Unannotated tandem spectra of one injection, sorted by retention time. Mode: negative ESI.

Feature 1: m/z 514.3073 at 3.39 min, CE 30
# TOP, over 70%
202.079 464.314
# HIGH, 30 to 70%
203.086
# MID, 10 to 30%
224.070
# LOW, up to 10%
202.116 239.139 344.304 465.318 496.303

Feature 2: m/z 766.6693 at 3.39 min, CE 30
# TOP, over 70%
202.079
# HIGH, 30 to 70%
203.086
# MID, 10 to 30%
253.218
# LOW, up to 10%
142.973 145.889 155.876 202.055 202.102 255.234 355.982 435.487 437.480 462.990

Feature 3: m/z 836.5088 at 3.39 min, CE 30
# TOP, over 70%
202.079
# HIGH, 30 to 70%
203.086
# MID, 10 to 30%
142.974 461.992 462.992 489.491
# LOW, up to 10%
140.977 193.980 435.489 436.488 460.996 463.990 480.658 487.494 488.492 490.493 491.486 498.992 515.000 515.991 516.993 544.500

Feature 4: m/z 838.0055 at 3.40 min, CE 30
# TOP, over 70%
202.079 462.989
# HIGH, 30 to 70%
140.976 142.973 203.087 436.487 463.987 464.986 489.490 490.488 491.489
# MID, 10 to 30%
195.976 355.982 409.985 435.488 437.485 461.991 488.492 498.328 498.991 515.991 516.990

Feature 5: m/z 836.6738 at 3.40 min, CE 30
# TOP, over 70%
202.079
# HIGH, 30 to 70%
203.086
# MID, 10 to 30%
140.976 461.992 462.991 489.493
# LOW, up to 10%
87.973 142.973 195.977 408.985 434.489 437.487 463.987 479.990 487.491 488.493 490.494 498.997 499.656 515.991 516.996 517.991

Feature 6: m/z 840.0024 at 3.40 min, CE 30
# TOP, over 70%
202.079
# HIGH, 30 to 70%
203.086
# MID, 10 to 30%
142.974
# LOW, up to 10%
105.026 140.976 187.207 195.975 201.072 202.101 410.992 436.489 463.991 464.985 465.983 490.487 491.488 492.483 500.323 514.006 517.991 518.994 659.776

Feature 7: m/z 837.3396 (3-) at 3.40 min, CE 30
# TOP, over 70%
202.079 409.320 409.985 426.987 428.318 515.991
# HIGH, 30 to 70%
203.086 408.655 410.651 426.321 427.653 428.982 462.989 463.987 489.490 490.488 498.990 516.990 517.988 543.492 569.993 570.993

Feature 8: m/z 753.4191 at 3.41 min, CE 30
# TOP, over 70%
202.079
# HIGH, 30 to 70%
171.103 203.086 241.011 283.264 753.418
# MID, 10 to 30%
152.996 419.255 581.311
# LOW, up to 10%
168.042 202.102 223.001 253.217 284.266 286.952 297.041 307.097 312.237 315.047 419.195 701.532 703.541

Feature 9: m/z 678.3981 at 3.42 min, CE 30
# TOP, over 70%
202.079
# HIGH, 30 to 70%
203.086 283.264
# MID, 10 to 30%
78.959 152.996 171.102 419.257 437.267
# LOW, up to 10%
88.077 105.125 123.874 201.072 259.195 284.267 303.981 307.094 356.983 357.982 502.669 591.361

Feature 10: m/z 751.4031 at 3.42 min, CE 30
# TOP, over 70%
202.079
# HIGH, 30 to 70%
203.086
# MID, 10 to 30%
171.103 241.013 281.248 701.527 751.403
# LOW, up to 10%
152.996 168.044 191.196 201.070 202.102 218.005 223.002 229.961 262.969 488.916 542.443 579.290

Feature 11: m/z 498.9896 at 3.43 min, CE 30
# TOP, over 70%
301.218
# HIGH, 30 to 70%
257.228
# MID, 10 to 30%
202.079 203.086 214.049 302.221 303.233
# LOW, up to 10%
59.014 70.946 78.959 87.973 140.012 140.976 142.973 193.979 195.976 196.038 197.973 203.180 258.232 259.243 450.300

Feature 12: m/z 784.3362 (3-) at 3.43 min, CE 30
# TOP, over 70%
202.079
# HIGH, 30 to 70%
203.086
# LOW, up to 10%
193.980 198.339 201.072 215.984 302.900 346.971 374.982 384.482 437.491 463.985 517.995 625.702

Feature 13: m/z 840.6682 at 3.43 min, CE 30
# TOP, over 70%
202.079
# HIGH, 30 to 70%
203.087
# LOW, up to 10%
142.974 175.927 201.071 202.055 262.158 356.984 410.983 461.983 462.992 463.989 464.988 465.990 491.488

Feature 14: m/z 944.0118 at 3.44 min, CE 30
# TOP, over 70%
202.079
# HIGH, 30 to 70%
203.086
# MID, 10 to 30%
551.329
# LOW, up to 10%
202.102 409.986 427.652 428.322 498.332 498.987 515.989 516.661 533.664 534.325 534.991 551.996 552.667 553.323 569.663 571.001 587.330 605.668 606.325

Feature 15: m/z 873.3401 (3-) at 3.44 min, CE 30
# TOP, over 70%
202.079
# HIGH, 30 to 70%
203.087
# MID, 10 to 30%
426.987 427.657 428.321 445.323
# LOW, up to 10%
201.073 242.887 251.806 408.655 409.990 410.655 426.321 430.444 444.662 445.991 446.656 1925.219 2318.713

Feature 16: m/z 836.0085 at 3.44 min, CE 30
# TOP, over 70%
202.079 462.989
# HIGH, 30 to 70%
140.976 142.973 203.086 435.486 460.991 461.990 463.987 487.493 488.493 489.491 490.488 497.658 515.990
# MID, 10 to 30%
193.979 195.976 354.986 436.487 498.325 514.992 516.991

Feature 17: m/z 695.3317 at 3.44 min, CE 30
# TOP, over 70%
202.079
# HIGH, 30 to 70%
203.086
# MID, 10 to 30%
645.461
# LOW, up to 10%
87.973 89.970 97.124 123.950 140.976 142.973 168.043 195.977 246.810 354.984 355.984 356.983 357.981 408.986 409.986 410.985 468.969 646.473

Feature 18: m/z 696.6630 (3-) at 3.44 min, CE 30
# TOP, over 70%
202.079
# HIGH, 30 to 70%
203.087
# MID, 10 to 30%
645.466
# LOW, up to 10%
355.989 356.980 375.449 384.483 408.987 410.984 411.984 436.491 438.486 463.991 490.497 646.464

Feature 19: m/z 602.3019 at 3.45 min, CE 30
# TOP, over 70%
202.079
# HIGH, 30 to 70%
203.086
# MID, 10 to 30%
283.242 327.235 550.426 551.424
# LOW, up to 10%
135.021 145.971 201.072 224.069 328.236 552.308

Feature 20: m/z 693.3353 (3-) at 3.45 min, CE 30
# TOP, over 70%
202.079
# HIGH, 30 to 70%
203.086
# LOW, up to 10%
201.072 202.102 212.888 355.988 380.490 381.486 406.988 408.992 409.985 434.492 436.492 461.993 462.990 488.495 627.380 1849.814

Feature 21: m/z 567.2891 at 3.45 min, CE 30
# TOP, over 70%
202.079
# HIGH, 30 to 70%
152.996 203.087
# MID, 10 to 30%
70.946 140.976
# LOW, up to 10%
78.959 124.871 142.973 193.979 195.977 201.071 202.056 253.218 283.265 284.267 291.231 293.250 366.930 407.221

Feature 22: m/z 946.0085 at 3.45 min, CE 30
# TOP, over 70%
202.079
# HIGH, 30 to 70%
203.086
# LOW, up to 10%
201.071 202.055 202.102 409.321 411.319 426.989 427.656 428.314 498.319 499.659 500.651 516.654 517.322 517.990 518.653 519.316 551.999 553.326 554.660 636.030

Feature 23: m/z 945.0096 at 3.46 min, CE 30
# TOP, over 70%
202.079
# HIGH, 30 to 70%
203.086
# MID, 10 to 30%
515.992 553.330
# LOW, up to 10%
142.973 444.655 497.661 500.324 500.991 515.327 516.659 516.985 517.325 533.660 534.997 535.651 551.333 551.992 552.657 587.997 589.323 605.659

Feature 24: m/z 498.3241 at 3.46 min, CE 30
# TOP, over 70%
202.079
# HIGH, 30 to 70%
203.086
# MID, 10 to 30%
301.218
# LOW, up to 10%
70.946 89.969 123.950 140.976 193.979 195.976 196.038 197.974 201.071 248.981 257.228 301.983 353.918

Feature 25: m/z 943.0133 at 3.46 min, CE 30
# TOP, over 70%
202.079
# HIGH, 30 to 70%
203.086
# MID, 10 to 30%
515.998 550.662
# LOW, up to 10%
202.102 426.992 497.661 498.327 515.003 515.327 516.669 517.328 533.665 535.320 551.328 551.991 552.662 553.321 570.330 587.333 587.995 604.336

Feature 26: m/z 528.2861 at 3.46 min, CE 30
# TOP, over 70%
253.217
# MID, 10 to 30%
202.079 254.221
# LOW, up to 10%
168.043 203.086 224.069 242.080 303.232 330.252 478.293

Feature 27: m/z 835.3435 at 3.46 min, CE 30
# TOP, over 70%
202.079
# HIGH, 30 to 70%
203.087
# LOW, up to 10%
123.951 140.977 142.973 193.980 195.977 201.071 202.058 202.979 354.989 407.987 409.984 461.986 463.987 487.498 488.493 489.492 515.993

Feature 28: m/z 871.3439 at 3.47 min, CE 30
# TOP, over 70%
202.079
# HIGH, 30 to 70%
203.086
# LOW, up to 10%
140.976 192.847 195.977 201.071 202.057 202.978 390.326 461.986 489.490 514.001 514.997 612.175

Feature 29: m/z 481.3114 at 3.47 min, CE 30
# TOP, over 70%
283.264
# HIGH, 30 to 70%
255.233 284.268
# MID, 10 to 30%
196.038 202.079 203.086 256.236
# LOW, up to 10%
70.946 72.943 78.959 140.012 140.976 142.973 152.996 193.979 195.976 197.041 214.047 281.250 282.253 285.271 481.312

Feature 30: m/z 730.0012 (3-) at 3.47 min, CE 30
# TOP, over 70%
202.079
# HIGH, 30 to 70%
203.086
# LOW, up to 10%
193.203 200.372 201.072 202.058 409.982 435.490 1895.957

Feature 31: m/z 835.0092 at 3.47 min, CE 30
# TOP, over 70%
202.079
# HIGH, 30 to 70%
203.086
# LOW, up to 10%
140.976 142.974 195.977 201.071 202.057 266.300 367.108 433.492 459.993 460.994 461.991 487.489 488.489 489.490 498.325 513.996 515.997 607.134 696.471 808.546

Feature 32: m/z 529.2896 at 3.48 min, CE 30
# TOP, over 70%
253.217 255.233
# MID, 10 to 30%
202.079 254.221
# LOW, up to 10%
168.043 203.086 224.069 242.080 303.233 478.293 479.297 480.309

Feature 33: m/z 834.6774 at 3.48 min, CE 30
# TOP, over 70%
202.079
# HIGH, 30 to 70%
203.086
# LOW, up to 10%
140.976 142.973 145.078 193.980 201.071 202.058 405.202 407.000 460.990 461.989 487.494 488.493 489.492 514.995 677.856

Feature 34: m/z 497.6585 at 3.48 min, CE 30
# TOP, over 70%
202.079
# HIGH, 30 to 70%
203.086 301.217
# MID, 10 to 30%
196.038 257.227
# LOW, up to 10%
59.014 78.959 140.012 140.977 142.973 160.033 162.202 193.979 197.029 201.071 214.048 226.989 466.217 485.064

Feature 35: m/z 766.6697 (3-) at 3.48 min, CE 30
# TOP, over 70%
202.079
# HIGH, 30 to 70%
203.086
# LOW, up to 10%
201.071 201.972 202.057 253.217 255.235 409.985 462.988 469.643 490.491 933.962

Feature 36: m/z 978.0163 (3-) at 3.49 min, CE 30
# TOP, over 70%
202.079 203.086
# MID, 10 to 30%
497.656 498.328
# LOW, up to 10%
201.071 202.102 202.977 392.405 479.328 479.989 480.658 481.316 496.997 498.992 515.330 622.530

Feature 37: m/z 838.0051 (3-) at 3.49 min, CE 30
# TOP, over 70%
202.079 203.087
# HIGH, 30 to 70%
409.319 409.984 426.987 427.653 428.319 517.989
# MID, 10 to 30%
382.483 391.652 410.650 428.986 445.985 462.986 463.987 489.491 490.489 491.488 498.989 515.992 516.991 570.990

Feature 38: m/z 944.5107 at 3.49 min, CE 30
# TOP, over 70%
202.079
# HIGH, 30 to 70%
203.086
# LOW, up to 10%
201.071 409.988 497.662 498.326 515.996 516.661 517.320 534.330 534.992 551.329 551.990 552.659 553.326 553.998 554.654 568.999 570.329 570.989 587.989 588.662

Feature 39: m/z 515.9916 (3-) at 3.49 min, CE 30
# TOP, over 70%
202.079
# HIGH, 30 to 70%
203.086
# LOW, up to 10%
190.298 193.980 195.976 201.072 202.057 230.555 241.219 263.857 301.241 301.984 460.056 466.297 704.560 766.507 1410.616

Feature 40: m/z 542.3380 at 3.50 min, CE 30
# TOP, over 70%
492.347
# HIGH, 30 to 70%
202.079 267.233
# MID, 10 to 30%
203.086 493.349
# LOW, up to 10%
78.959 140.976 142.973 168.043 193.979 195.976 201.071 224.070 267.270 268.236 403.262 421.271

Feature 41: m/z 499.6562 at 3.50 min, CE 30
# TOP, over 70%
202.079
# HIGH, 30 to 70%
203.086
# LOW, up to 10%
70.946 142.973 166.193 179.008 195.977 197.973 201.070 202.978 236.171 303.232 342.698

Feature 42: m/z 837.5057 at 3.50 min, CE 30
# TOP, over 70%
202.079
# HIGH, 30 to 70%
203.086
# MID, 10 to 30%
142.973 462.991 463.990 490.491 515.992
# LOW, up to 10%
87.973 140.977 355.986 356.982 409.985 434.494 435.486 436.488 461.991 480.654 488.490 489.491 491.486 517.994 543.495

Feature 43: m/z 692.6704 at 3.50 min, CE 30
# TOP, over 70%
202.079
# HIGH, 30 to 70%
203.086
# LOW, up to 10%
121.865 132.872 196.136 201.072 353.986 354.989 355.981

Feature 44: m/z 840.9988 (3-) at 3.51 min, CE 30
# TOP, over 70%
202.079
# HIGH, 30 to 70%
203.087 411.981 429.653 517.989
# MID, 10 to 30%
356.985 409.985 410.653 410.987 411.320 428.321 428.985 430.318 446.655 464.989 492.490 518.985 519.990 544.492 545.494 546.492 572.990

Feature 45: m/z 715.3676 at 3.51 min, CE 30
# TOP, over 70%
202.079
# HIGH, 30 to 70%
203.086
# LOW, up to 10%
201.072 202.055 202.102 281.249 285.687 317.800 358.195 486.672 626.418

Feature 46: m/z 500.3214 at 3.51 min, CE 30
# TOP, over 70%
202.079
# HIGH, 30 to 70%
203.086
# LOW, up to 10%
142.974 144.970 195.977 202.102 303.233 330.377

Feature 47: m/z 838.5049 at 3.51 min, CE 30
# TOP, over 70%
202.079
# HIGH, 30 to 70%
203.086
# MID, 10 to 30%
140.976 142.974 462.989 464.988 489.490 490.489
# LOW, up to 10%
144.971 195.976 202.102 409.990 436.491 437.482 461.990 463.989 491.494 492.480 498.326 514.996 516.993 517.992

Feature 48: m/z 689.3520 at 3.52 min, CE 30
# TOP, over 70%
202.079
# HIGH, 30 to 70%
203.086
# LOW, up to 10%
139.064 255.233 397.134 415.147

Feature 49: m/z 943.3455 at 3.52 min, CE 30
# TOP, over 70%
202.079
# HIGH, 30 to 70%
203.086
# MID, 10 to 30%
551.991
# LOW, up to 10%
201.071 202.055 202.102 408.656 409.991 426.989 428.313 462.995 480.660 497.664 498.323 498.983 515.328 515.993 516.660 551.333 553.978 569.008 587.997

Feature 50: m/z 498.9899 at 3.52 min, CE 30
# TOP, over 70%
202.079
# HIGH, 30 to 70%
203.085
# LOW, up to 10%
67.982 89.970 142.973 144.046 193.980 195.977 202.055 301.984

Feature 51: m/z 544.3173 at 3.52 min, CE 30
# TOP, over 70%
494.361
# HIGH, 30 to 70%
202.079 203.086 492.346
# MID, 10 to 30%
269.248 493.349 495.366
# LOW, up to 10%
64.036 119.139 163.153 168.043 202.102 224.070 267.234 268.238 405.276

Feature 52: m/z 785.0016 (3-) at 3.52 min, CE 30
# TOP, over 70%
202.079
# HIGH, 30 to 70%
203.086
# MID, 10 to 30%
490.494
# LOW, up to 10%
264.425 336.397 491.492 1432.054 1527.087 2190.933

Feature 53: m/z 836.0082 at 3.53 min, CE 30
# TOP, over 70%
202.079 461.991
# HIGH, 30 to 70%
140.976 142.973 203.086 435.488 460.991 462.989 463.988 487.494 488.492 489.491 490.490 515.991
# MID, 10 to 30%
195.976 354.984 355.983 408.986 436.487 491.488 498.326 516.989

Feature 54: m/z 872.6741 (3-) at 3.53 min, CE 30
# TOP, over 70%
202.079 203.086
# MID, 10 to 30%
426.992 427.656 428.325 428.988
# LOW, up to 10%
240.603 285.015 427.989 444.661 445.321 445.991 2128.569 2235.363

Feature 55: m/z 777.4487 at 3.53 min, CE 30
# TOP, over 70%
281.249
# HIGH, 30 to 70%
196.134 202.079
# MID, 10 to 30%
203.086 254.140 282.252
# LOW, up to 10%
122.986 152.997 168.044 178.125 197.138 202.102 253.218 255.145 279.233 281.215 332.127 421.214 506.323 685.457 743.476 777.447

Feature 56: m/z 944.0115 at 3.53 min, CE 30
# TOP, over 70%
202.079
# HIGH, 30 to 70%
203.086
# MID, 10 to 30%
551.331 551.996
# LOW, up to 10%
408.659 408.987 409.988 498.321 498.992 515.990 516.663 517.328 532.995 533.650 534.338 534.993 553.323 569.666 570.990 587.329 587.995 589.324

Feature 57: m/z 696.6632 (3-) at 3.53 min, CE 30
# TOP, over 70%
202.079
# HIGH, 30 to 70%
203.086 356.982 384.482 410.985 436.486 437.486 438.485 462.991 463.989 464.986
# MID, 10 to 30%
330.482 355.983 357.983 382.486 383.482 408.986 409.987 411.983 439.485 465.985 491.490

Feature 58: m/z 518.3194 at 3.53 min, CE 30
# TOP, over 70%
202.079 466.330
# HIGH, 30 to 70%
203.086 467.333
# MID, 10 to 30%
468.337
# LOW, up to 10%
70.946 109.984 142.973 168.043 172.936 195.976 201.072 241.218 287.042 377.249

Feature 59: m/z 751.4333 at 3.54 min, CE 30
# TOP, over 70%
196.134 255.233
# HIGH, 30 to 70%
254.139
# MID, 10 to 30%
256.236 659.440
# LOW, up to 10%
78.959 122.985 152.996 168.043 178.124 197.137 202.079 203.086 210.150 224.069 253.217 254.216 255.142 391.224 480.308 588.368 660.444

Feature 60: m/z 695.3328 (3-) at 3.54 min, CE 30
# TOP, over 70%
202.079
# HIGH, 30 to 70%
203.085
# MID, 10 to 30%
355.985 462.991 463.988
# LOW, up to 10%
201.071 202.102 381.487 383.484 409.986 410.987 435.489 436.487 437.485 438.489 447.688 460.995 461.990 488.490 812.068 1103.346

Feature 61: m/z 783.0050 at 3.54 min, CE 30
# TOP, over 70%
202.079
# HIGH, 30 to 70%
203.086
# LOW, up to 10%
175.791 201.071 202.102 438.477

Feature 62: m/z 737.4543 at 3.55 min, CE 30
# TOP, over 70%
196.134
# HIGH, 30 to 70%
254.140
# MID, 10 to 30%
202.079 255.233 377.246 466.331 645.462
# LOW, up to 10%
78.959 178.124 197.137 203.086 210.150 241.217 255.143 395.257 448.319 467.335 574.387 644.392 646.463 703.470 737.456

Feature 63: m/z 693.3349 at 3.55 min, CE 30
# TOP, over 70%
202.079
# HIGH, 30 to 70%
203.086
# LOW, up to 10%
87.973 108.957 125.946 140.976 201.070 255.233 283.263 354.984 355.986 356.983 409.984 606.593

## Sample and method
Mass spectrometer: Thermo Orbitrap Exploris 120
This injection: run type: pooled QC; chromatography: HILIC; ACQUITY UPLC BEH Amide (150 x 2.1 mm, 1.7 μm); material: Tumor cells
Data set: Comparative Untargeted Metabolomics of TIGAR-Knockout and Control HT29 CL.16E Cells
